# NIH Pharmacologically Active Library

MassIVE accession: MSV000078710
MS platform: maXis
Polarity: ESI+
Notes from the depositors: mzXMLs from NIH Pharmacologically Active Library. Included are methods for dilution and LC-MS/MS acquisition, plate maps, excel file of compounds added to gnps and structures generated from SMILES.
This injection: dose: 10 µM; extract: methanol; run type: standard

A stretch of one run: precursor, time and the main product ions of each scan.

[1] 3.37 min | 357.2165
strong (>30%): 115.045 117.881 123.120 159.063 194.103 195.097 202.108 216.118 223.059 223.092

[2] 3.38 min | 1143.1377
strong (>30%): 205.102 222.127
medium (5-30%): 139.917 165.098 178.077 206.107 223.126 698.274 827.216 958.006

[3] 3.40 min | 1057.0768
strong (>30%): 136.069 177.817 298.978 317.212 338.775 687.034 708.653 819.826 840.845 944.001

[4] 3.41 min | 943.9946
strong (>30%): 108.140 365.104 382.924 384.215 434.897 498.481 543.713 551.836 592.264 776.439

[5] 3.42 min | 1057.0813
strong (>30%): 136.077 277.136 522.970 911.959 943.989 944.105
medium (5-30%): 132.902 213.053 541.974 943.086

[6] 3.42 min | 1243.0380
strong (>30%): 178.101 276.970 305.005 306.007
medium (5-30%): 180.112 251.229 265.311 312.866 322.027 734.911

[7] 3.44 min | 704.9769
strong (>30%): 242.009 320.010 353.905 366.914 368.932 383.942 385.942 399.942 401.958 403.967

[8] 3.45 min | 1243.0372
strong (>30%): 276.971 305.003 322.027
medium (5-30%): 130.886 147.071 246.960 289.985 306.007 324.025 758.404

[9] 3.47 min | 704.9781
strong (>30%): 176.067 244.002 312.852 320.002 368.917 370.929 383.948 385.963 401.962 403.966

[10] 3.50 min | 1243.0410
strong (>30%): 305.004 306.010 322.032
medium (5-30%): 194.089 276.973 323.037 329.248 793.238 841.757 872.134

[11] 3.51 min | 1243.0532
strong (>30%): 178.100 276.969 289.976 305.004 322.026
medium (5-30%): 117.074 190.968 306.010 884.929 1096.131

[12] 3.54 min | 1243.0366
strong (>30%): 305.003 322.031
medium (5-30%): 107.964 133.982 163.071 262.704 276.967 306.008 323.033 1009.269

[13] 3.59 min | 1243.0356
strong (>30%): 305.004 322.031
medium (5-30%): 178.099 276.973 289.983 306.009 323.034
weak (<5%): 95.091 307.017 450.093

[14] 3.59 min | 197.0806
strong (>30%): 97.993 116.979 126.967 138.964 140.954 165.065 166.077 168.078 174.974 175.969

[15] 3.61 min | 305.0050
strong (>30%): 84.874 103.054 105.033 120.055 135.078 150.067 163.074 188.941 274.946 276.980

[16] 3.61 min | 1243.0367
strong (>30%): 305.003
medium (5-30%): 178.099 276.971 289.982 306.007 322.030 323.033
weak (<5%): 82.023 179.098 277.978

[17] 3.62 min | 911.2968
strong (>30%): 450.118 451.117 467.138 468.157
medium (5-30%): 154.097 226.953 239.089 347.242 586.071 809.012

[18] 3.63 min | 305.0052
strong (>30%): 105.070 120.056 135.081 147.083 163.075 246.964 274.957 276.973 289.980
medium (5-30%): 136.084

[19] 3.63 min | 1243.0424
strong (>30%): 305.003 322.029
medium (5-30%): 163.075 178.098 274.964 276.971 289.981 290.975 306.003 323.035

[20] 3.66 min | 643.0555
strong (>30%): 276.973 305.003
medium (5-30%): 163.074 178.100 274.956 277.978 289.978 306.005 322.030 323.034

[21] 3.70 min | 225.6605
strong (>30%): 96.081 98.096 152.061 153.065 156.979 181.063 186.998 195.084 196.088 224.082

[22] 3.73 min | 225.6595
strong (>30%): 98.096 153.071 181.065 196.087
medium (5-30%): 97.091 142.098 154.077 182.040 194.072 195.082

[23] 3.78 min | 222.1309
strong (>30%): 46.903 95.037 116.930 162.115 181.068 192.081 203.086 204.096 205.103
medium (5-30%): 106.065

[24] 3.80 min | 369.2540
strong (>30%): 165.069 197.096 223.075 228.078 296.163
medium (5-30%): 181.065 182.072 195.077 196.085 224.082

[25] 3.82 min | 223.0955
strong (>30%): 153.070 165.069 181.065 196.086
medium (5-30%): 98.096 112.045 152.060 179.079 202.083 204.087

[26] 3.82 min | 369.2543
strong (>30%): 196.090 197.097 223.074 228.081 296.168
medium (5-30%): 166.077 182.075 213.090 224.081 225.131

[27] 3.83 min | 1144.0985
strong (>30%): 223.091 224.101 943.979
medium (5-30%): 227.132 503.858 731.402 843.987 846.521 857.291 923.263

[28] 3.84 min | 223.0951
strong (>30%): 152.063 153.070 165.071 196.092
medium (5-30%): 79.039 98.097 181.066 182.080 195.080 205.095

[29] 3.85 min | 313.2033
strong (>30%): 121.075 209.068
medium (5-30%): 136.980 144.086 145.048 160.081 212.884 241.177 247.974 260.062

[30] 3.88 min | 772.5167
strong (>30%): 142.124 182.097 323.210
medium (5-30%): 142.185 165.175 183.100 266.739 324.211 325.212 478.058

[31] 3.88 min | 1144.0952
strong (>30%): 223.095 224.093
medium (5-30%): 406.224 426.812 559.408 856.016 943.249 944.001 944.117 1141.632

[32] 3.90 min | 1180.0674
strong (>30%): 259.056 943.990
medium (5-30%): 115.867 175.041 253.135 563.667 886.778 929.812 1116.706 1135.145

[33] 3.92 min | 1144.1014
strong (>30%): 223.095
medium (5-30%): 136.073 224.096 698.579 748.914 761.257 775.818 943.994 944.015 944.994

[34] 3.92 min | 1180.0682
strong (>30%): 107.970 123.040 259.056 260.065 453.961 565.379 614.888 635.138 886.624 943.995

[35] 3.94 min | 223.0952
strong (>30%): 152.064 153.070 165.072 196.086
medium (5-30%): 48.897 154.069 181.064 195.078 203.087 205.100

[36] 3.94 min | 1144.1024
strong (>30%): 223.093
medium (5-30%): 107.966 133.980 224.109 304.197 359.030 495.960 584.944 794.781 943.982

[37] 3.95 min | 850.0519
strong (>30%): 144.103 319.936 451.949 675.980 699.943 754.206 808.000 808.101 808.991 809.033

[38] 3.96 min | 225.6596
strong (>30%): 98.096 152.062 153.071 165.070 181.066 196.090
medium (5-30%): 99.099 154.074 166.076 195.080

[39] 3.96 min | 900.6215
strong (>30%): 296.164
medium (5-30%): 175.792 211.111 223.074 264.064 297.168 298.165 373.442 522.865 610.154

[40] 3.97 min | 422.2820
strong (>30%): 62.944 132.989 155.035 167.959 182.069 193.081 218.891 257.901 268.129 269.143

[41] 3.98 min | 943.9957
strong (>30%): 158.020 521.837 657.971 944.002
medium (5-30%): 259.040 472.288 586.229 591.213 644.294 669.678

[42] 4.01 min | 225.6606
strong (>30%): 98.100 152.063 153.069 165.070 181.066 196.088
medium (5-30%): 166.073 195.078 197.096 224.082

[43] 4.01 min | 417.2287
strong (>30%): 105.034 144.093 189.944 225.101 340.249 343.878 396.217
medium (5-30%): 105.141 108.028 259.060

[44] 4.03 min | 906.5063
strong (>30%): 457.203 458.197
medium (5-30%): 177.917 219.165 236.272 292.900 316.669 445.167 459.212 560.096

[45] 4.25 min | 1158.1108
strong (>30%): 237.110
medium (5-30%): 102.116 159.915 238.121 247.088 255.124 473.287 517.975 665.328 747.699

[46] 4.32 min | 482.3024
strong (>30%): 296.167
medium (5-30%): 100.074 155.082 183.075 198.099 224.084 289.954 294.162 359.120 447.323

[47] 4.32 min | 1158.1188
strong (>30%): 237.109
medium (5-30%): 63.972 67.050 91.952 134.148 228.150 237.028 238.114 239.120 943.978

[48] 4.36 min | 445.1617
strong (>30%): 175.069 201.054 242.099 250.064 253.087 263.071 269.079 321.073 428.134 429.141

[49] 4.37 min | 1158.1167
strong (>30%): 237.105 241.069 399.799 449.903 542.928 689.952 781.249 794.298 822.620 949.892

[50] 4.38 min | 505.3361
strong (>30%): 505.333
medium (5-30%): 116.070 126.067 155.064 167.022 341.237 357.989 455.327 475.902 500.767

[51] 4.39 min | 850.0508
strong (>30%): 807.999
medium (5-30%): 299.969 320.898 336.178 356.098 368.160 431.962 499.049 640.219 713.672

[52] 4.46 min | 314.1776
strong (>30%): 105.041 109.069 112.868 133.023 135.046 171.032 184.113 197.078 205.136 241.082

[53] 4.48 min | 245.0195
strong (>30%): 83.094 165.070 178.077 189.069 209.041 210.049 212.040
medium (5-30%): 185.038 195.069 228.234

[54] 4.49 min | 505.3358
strong (>30%): 140.077 184.167 193.128 218.120 221.102 254.885 280.343 294.852 484.213 505.333

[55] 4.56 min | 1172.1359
strong (>30%): 251.125
medium (5-30%): 250.184 252.121 279.118 428.269 586.051 707.778 765.155 943.985 944.991

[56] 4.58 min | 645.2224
strong (>30%): 331.097 334.105
medium (5-30%): 256.190 280.091 301.039 304.065 325.078 327.719 335.109 352.111

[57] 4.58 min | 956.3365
strong (>30%): 334.106
medium (5-30%): 331.096 335.108 352.114
weak (<5%): 319.085 333.091 336.110 353.121

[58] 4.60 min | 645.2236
strong (>30%): 334.104
medium (5-30%): 280.089 311.109 312.124 316.075 325.074 331.098 335.107 352.110 353.120

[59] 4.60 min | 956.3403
strong (>30%): 334.106
medium (5-30%): 331.097 335.108 352.116
weak (<5%): 333.089 336.113

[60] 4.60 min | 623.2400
strong (>30%): 297.100 312.123
medium (5-30%): 266.081 269.102 280.096 282.076 283.078 298.105 313.126
weak (<5%): 250.084
